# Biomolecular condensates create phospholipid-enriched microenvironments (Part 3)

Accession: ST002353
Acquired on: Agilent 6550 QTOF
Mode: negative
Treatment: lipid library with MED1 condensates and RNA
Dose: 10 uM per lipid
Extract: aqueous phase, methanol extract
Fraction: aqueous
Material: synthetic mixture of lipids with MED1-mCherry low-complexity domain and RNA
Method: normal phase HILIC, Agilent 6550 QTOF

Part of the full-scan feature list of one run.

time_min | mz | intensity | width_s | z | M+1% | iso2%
0.59 | 112.986 | 4.7e6 | 4 | 1 | 2 | -
0.59 | 68.996 | 6.5e5 | 6 | - | - | -
0.61 | 417.072 | 2.1e6 | 10 | 1 | 25 | 5
0.61 | 315.042 | 1.9e6 | 15 | 1 | 12 | -
0.61 | 317.027 | 6.1e5 | 5 | 2 | 40 | -
0.61 | 96.960 | 2.5e5 | 8 | - | - | -
0.61 | 445.067 | 2.2e5 | 10 | 1 | 28 | -
0.61 | 324.034 | 2.0e5 | 9 | 2 | 37 | -
0.61 | 635.060 | 1.9e5 | 4 | - | - | -
0.61 | 649.072 | 1.8e5 | 7 | - | - | -
0.61 | 435.082 | 1.6e5 | 11 | 1 | 27 | -
0.61 | 268.994 | 1.4e5 | 4 | - | - | -
0.61 | 340.045 | 1.4e5 | 13 | - | - | -
0.61 | 333.037 | 1.2e5 | 15 | - | - | -
0.61 | 433.066 | 9.7e4 | 10 | - | - | -
0.61 | 298.035 | 9.5e4 | 11 | - | - | -
0.61 | 285.990 | 9.2e4 | 14 | - | - | -
0.61 | 634.074 | 8.8e4 | 7 | - | - | -
0.61 | 273.035 | 8.4e4 | 5 | - | - | -
0.61 | 325.034 | 7.5e4 | 8 | - | - | -
0.61 | 402.059 | 7.4e4 | 8 | - | - | -
0.61 | 316.533 | 7.2e4 | 10 | - | - | -
0.61 | 373.082 | 6.8e4 | 11 | - | - | -
0.61 | 326.532 | 6.5e4 | 5 | - | - | -
0.61 | 667.082 | 6.4e4 | 4 | - | - | -
0.61 | 295.532 | 6.2e4 | 5 | - | - | -
0.61 | 982.990 | 5.7e4 | 14 | - | - | -
0.61 | 459.082 | 5.5e4 | 8 | - | - | -
0.61 | 121.030 | 5.4e4 | 15 | - | - | -
0.61 | 304.034 | 5.1e4 | 5 | - | - | -
0.61 | 341.044 | 4.9e4 | 8 | - | - | -
0.61 | 294.538 | 4.0e4 | 5 | - | - | -
0.63 | 343.996 | 1.6e7 | 15 | 1 | 15 | 3
0.63 | 59.014 | 1.2e6 | 16 | 1 | 2 | -
0.63 | 342.001 | 9.5e5 | 15 | 1 | 13 | -
0.63 | 389.051 | 7.2e5 | 8 | 1 | 15 | -
0.63 | 418.032 | 3.2e5 | 14 | 1 | 22 | -
0.63 | 155.002 | 2.1e5 | 17 | - | - | -
0.63 | 636.084 | 1.6e5 | 16 | - | - | -
0.63 | 219.488 | 1.3e5 | 14 | 2 | 29 | -
0.63 | 650.097 | 1.2e5 | 13 | - | - | -
0.63 | 269.248 | 8.4e4 | 16 | - | - | -
0.63 | 607.132 | 7.9e4 | 16 | - | - | -
0.63 | 449.098 | 6.1e4 | 14 | - | - | -
0.63 | 201.957 | 6.0e4 | 11 | - | - | -
0.63 | 431.087 | 5.5e4 | 14 | - | - | -
0.63 | 359.014 | 4.6e4 | 14 | - | - | -
0.63 | 674.034 | 4.2e4 | 7 | - | - | -
0.64 | 283.264 | 4.9e5 | 16 | 1 | 21 | -
0.64 | 255.233 | 4.2e5 | 16 | 1 | 19 | -
0.64 | 227.201 | 1.4e5 | 16 | - | - | -
0.64 | 233.154 | 1.3e5 | 16 | - | - | -
0.64 | 241.217 | 5.7e4 | 15 | - | - | -
0.64 | 228.940 | 5.3e4 | 10 | - | - | -
0.64 | 223.134 | 4.6e4 | 15 | - | - | -
0.64 | 157.123 | 4.1e4 | 15 | - | - | -
0.64 | 300.007 | 4.0e4 | 14 | - | - | -
0.66 | 174.946 | 6.9e4 | 14 | - | - | -
0.66 | 454.000 | 6.1e4 | 15 | - | - | -
0.66 | 288.950 | 5.7e4 | 12 | - | - | -
0.66 | 171.911 | 5.2e4 | 14 | - | - | -
0.66 | 194.989 | 4.9e4 | 15 | - | - | -
0.66 | 171.139 | 4.0e4 | 15 | - | - | -
0.68 | 329.030 | 5.7e5 | 15 | 1 | 13 | -
0.68 | 202.942 | 1.7e5 | 15 | - | - | -
0.68 | 148.961 | 1.3e5 | 15 | - | - | -
0.68 | 305.099 | 9.0e4 | 16 | - | - | -
0.68 | 234.922 | 7.9e4 | 16 | - | - | -
0.68 | 239.129 | 6.9e4 | 16 | - | - | -
0.68 | 304.921 | 6.3e4 | 13 | - | - | -
0.68 | 659.065 | 5.2e4 | 13 | - | - | -
0.68 | 188.983 | 4.2e4 | 17 | - | - | -
0.69 | 164.012 | 9.5e5 | 13 | 2 | 11 | -
0.69 | 232.925 | 5.5e5 | 17 | - | - | -
0.69 | 88.988 | 2.6e5 | 15 | - | - | -
0.69 | 621.120 | 2.1e5 | 17 | - | - | -
0.69 | 172.958 | 2.0e5 | 16 | - | - | -
0.69 | 313.056 | 1.2e5 | 16 | - | - | -
0.69 | 637.090 | 1.2e5 | 16 | - | - | -
0.69 | 335.046 | 9.3e4 | 16 | - | - | -
0.69 | 351.220 | 9.1e4 | 18 | - | - | -
0.69 | 233.924 | 8.6e4 | 16 | - | - | -
0.69 | 352.216 | 6.1e4 | 16 | - | - | -
0.69 | 72.993 | 6.0e4 | 16 | - | - | -
0.69 | 966.122 | 5.4e4 | 17 | 1 | 78 | -
0.69 | 118.993 | 4.5e4 | 16 | - | - | -
0.71 | 248.973 | 1.7e6 | 16 | 1 | 3 | -
0.71 | 292.891 | 1.2e5 | 17 | - | - | -
0.71 | 208.934 | 5.4e4 | 14 | - | - | -
0.71 | 951.156 | 5.3e4 | 15 | - | - | -
0.71 | 199.170 | 3.9e4 | 15 | - | - | -
0.73 | 115.921 | 1.6e5 | 16 | - | - | -
0.73 | 144.993 | 1.2e5 | 17 | - | - | -
0.73 | 130.944 | 1.0e5 | 16 | - | - | -
0.73 | 162.983 | 8.1e4 | 17 | - | - | -
0.73 | 156.023 | 6.2e4 | 14 | - | - | -
0.73 | 132.923 | 5.0e4 | 15 | - | - | -
0.73 | 130.993 | 4.1e4 | 15 | - | - | -
0.74 | 291.085 | 2.4e7 | 17 | - | - | -
0.74 | 379.251 | 9.9e4 | 16 | - | - | -
